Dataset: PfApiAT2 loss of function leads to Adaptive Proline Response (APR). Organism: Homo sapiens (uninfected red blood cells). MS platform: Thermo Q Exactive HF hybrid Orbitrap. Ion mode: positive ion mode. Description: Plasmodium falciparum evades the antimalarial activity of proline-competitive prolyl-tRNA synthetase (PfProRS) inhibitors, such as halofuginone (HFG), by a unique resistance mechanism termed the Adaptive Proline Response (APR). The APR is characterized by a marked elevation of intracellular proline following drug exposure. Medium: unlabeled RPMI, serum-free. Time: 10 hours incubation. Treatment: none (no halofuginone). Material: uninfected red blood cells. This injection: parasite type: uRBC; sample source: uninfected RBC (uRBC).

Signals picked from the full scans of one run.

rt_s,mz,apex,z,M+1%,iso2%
112,616.601,3.7e5,1,59,-
112,666.578,3.3e5,1,43,-
112,70.067,3.2e5,-,-,-
112,71.956,2.9e5,-,-,-
112,620.597,2.4e6,1,41,12
112,602.587,2.0e6,1,45,10
112,644.597,1.9e6,1,52,-
112,597.270,1.5e6,1,38,8
112,626.586,1.4e6,1,47,-
112,98.984,8.3e5,-,-,-
112,657.254,6.8e5,1,36,-
112,625.264,5.9e5,1,35,-
112,634.612,5.4e5,-,-,-
112,155.047,5.2e5,-,-,-
112,642.579,3.7e5,1,44,-
112,405.165,3.3e5,-,-,-
112,454.173,2.6e5,-,-,-
113,211.109,1.3e6,1,9,-
113,253.179,2.9e5,-,-,-
113,455.225,2.1e6,1,26,5
113,415.232,1.1e6,1,25,-
113,618.581,6.9e5,1,46,-
113,478.301,3.3e5,-,-,-
113,496.244,2.7e5,-,-,-
113,210.112,6.9e5,-,-,-
113,600.571,5.6e5,1,45,-
113,433.243,3.9e5,-,-,-
113,269.174,2.6e5,-,-,-
114,508.207,1.4e6,1,34,-
114,178.086,1.2e6,1,10,-
114,450.269,1.1e6,1,25,-
114,663.241,1.1e6,-,-,-
114,401.341,1.0e6,1,26,-
114,432.191,9.4e5,1,27,-
114,227.127,5.2e5,-,-,-
114,401.216,3.6e5,-,-,-
114,245.138,2.5e5,-,-,-
114,71.250,2.5e5,-,-,-
114,441.209,7.6e5,1,20,-
114,319.283,5.8e5,1,24,-
114,510.224,4.8e5,1,33,-
114,564.534,4.3e5,1,46,-
114,301.118,4.0e5,-,-,-
114,548.540,3.9e5,-,-,-
114,436.253,3.6e5,-,-,-
114,480.404,2.9e5,1,26,-
114,297.123,2.7e5,-,-,-
114,325.118,7.7e5,-,-,-
114,664.245,4.3e5,1,27,-
114,546.524,4.1e5,1,50,-
114,566.550,3.8e5,1,52,-
114,373.138,2.5e5,-,-,-
115,427.193,2.6e5,-,-,-
115,546.200,2.6e5,-,-,-
115,389.170,2.5e5,-,-,-
115,269.128,2.8e6,1,21,-
115,612.252,1.4e6,-,-,-
115,633.231,6.5e5,1,33,-
115,281.128,3.6e5,-,-,-
115,556.441,3.6e5,-,-,-
115,484.163,3.5e5,1,37,27
115,289.273,3.3e5,-,-,-
115,273.123,3.2e5,-,-,-
115,255.159,2.9e5,-,-,-
115,274.164,2.7e5,-,-,-
115,303.289,2.6e5,-,-,-
115,536.504,2.6e5,1,44,-
115,538.519,2.8e6,1,39,6
115,399.249,7.3e5,1,19,-
115,368.388,4.1e5,1,36,-
115,146.060,3.4e5,-,-,-
115,357.143,3.0e5,-,-,-
115,518.493,2.5e5,-,-,-
116,560.500,6.9e5,1,39,-
116,163.075,3.0e5,-,-,-
116,383.399,2.9e5,-,-,-
116,75.073,8.7e5,-,-,-
116,164.107,6.5e5,-,-,-
116,388.354,5.0e5,1,28,-
117,703.706,1.0e6,1,48,18
117,275.258,6.8e5,-,-,-
117,352.356,3.6e5,-,-,-
117,254.247,3.6e5,-,-,-
117,337.637,2.7e5,-,-,-
117,136.021,2.5e5,-,-,-
117,75.074,1.8e6,-,-,-
117,409.174,1.2e6,1,22,-
117,84.584,1.1e6,-,-,-
117,75.185,7.7e5,-,-,-
117,339.323,7.5e5,-,-,-
117,303.304,3.6e5,-,-,-
117,240.232,3.4e5,-,-,-
117,84.835,3.3e5,-,-,-
117,226.216,2.9e5,-,-,-
117,339.053,2.6e5,-,-,-
118,244.190,6.3e5,-,-,-
118,285.123,3.9e5,-,-,-
118,724.526,3.2e5,1,58,-
118,387.192,2.4e6,1,22,-
118,673.659,9.6e5,1,44,-
118,75.073,4.9e5,-,-,-
118,561.310,3.2e5,-,-,-
118,268.263,2.9e5,-,-,-
118,509.279,2.7e5,-,-,-
118,358.308,8.0e5,-,-,-
118,376.296,6.1e5,-,-,-
119,387.179,5.3e5,1,32,-
119,144.982,4.7e5,-,-,-
119,120.056,4.2e5,-,-,-
119,146.980,2.4e5,-,-,-
119,312.325,2.8e6,1,20,-
119,647.644,1.8e6,1,44,17
119,324.325,7.2e5,-,-,-
119,319.299,7.0e5,-,-,-
119,356.279,3.2e5,-,-,-
119,645.291,2.8e5,-,-,-
119,305.268,2.5e5,-,-,-
119,478.197,1.0e6,1,32,-
119,542.249,7.1e5,1,33,-
119,247.226,4.4e5,-,-,-
120,271.107,5.5e5,-,-,-
120,192.138,9.3e5,1,18,-
120,654.331,2.5e5,1,30,-
121,376.318,1.7e6,1,24,-
121,329.149,8.8e5,1,24,-
121,282.279,7.7e5,1,20,-
121,308.294,7.4e5,-,-,-
121,284.294,7.3e5,1,20,-
121,448.186,3.8e5,-,-,-
121,350.326,3.0e5,-,-,-
121,347.315,2.6e5,-,-,-
121,364.341,3.6e5,-,-,-
121,333.299,3.0e5,-,-,-
121,212.201,1.1e6,1,13,-
121,287.139,7.5e5,1,24,-
121,399.394,6.5e5,1,28,-
121,359.159,3.8e5,1,25,-
121,256.117,1.2e6,1,14,-
121,224.091,1.1e6,1,12,-
121,152.070,5.6e5,1,13,-
121,395.363,4.4e5,-,-,-
121,113.060,3.2e5,-,-,-
121,595.254,2.6e5,-,-,-
122,374.302,1.6e6,1,24,-
122,345.144,1.2e6,1,22,-
122,532.355,6.1e5,1,30,-
122,397.378,6.0e5,1,27,-
122,361.175,6.0e5,1,24,-
122,599.249,5.4e5,-,-,-
122,184.097,4.6e5,-,-,-
122,228.232,4.4e5,-,-,-
122,340.320,3.5e5,-,-,-
122,335.294,3.4e5,-,-,-
122,213.112,2.8e5,-,-,-
122,496.244,2.8e5,-,-,-
122,319.284,1.4e6,1,22,-
122,249.206,1.2e6,1,15,-
122,278.247,3.9e5,-,-,-
122,327.133,2.9e5,-,-,-
122,173.153,2.7e5,-,-,-
122,537.535,2.6e5,-,-,-
122,627.244,8.1e5,1,41,-
122,169.086,7.5e5,-,-,-
122,657.255,4.5e5,1,35,-
122,253.143,3.0e5,-,-,-
122,403.149,2.5e5,-,-,-
123,326.305,1.6e6,1,20,-
123,307.247,1.1e6,1,13,-
123,348.289,6.0e5,-,-,-
123,371.123,5.3e5,1,24,-
123,285.123,4.1e5,-,-,-
123,343.164,3.2e5,-,-,-
123,464.430,3.1e5,-,-,-
123,324.274,3.0e5,-,-,-
123,151.096,2.7e5,-,-,-
123,414.321,2.5e5,-,-,-
123,166.086,2.0e6,1,10,-
123,400.305,1.0e6,1,31,-
123,324.289,8.9e5,1,20,-
123,291.252,6.5e5,-,-,-
123,308.279,3.4e5,-,-,-
123,383.278,2.6e5,-,-,-
123,225.148,3.4e5,-,-,-
123,181.122,2.8e5,-,-,-
123,123.081,1.6e6,-,-,-
123,291.216,1.5e6,1,14,-
123,631.275,1.5e6,1,38,-
123,370.331,1.2e6,1,32,-
123,273.253,1.1e6,1,19,-
123,183.101,8.1e5,-,-,-
123,233.174,6.7e5,-,-,-
123,367.209,5.8e5,-,-,-
123,380.336,5.5e5,-,-,-
123,266.151,5.2e5,-,-,-
123,236.162,4.9e5,-,-,-
123,382.315,4.9e5,-,-,-
123,363.310,4.5e5,-,-,-
123,394.352,4.3e5,-,-,-
123,308.243,4.0e5,-,-,-
123,139.075,3.7e5,-,-,-
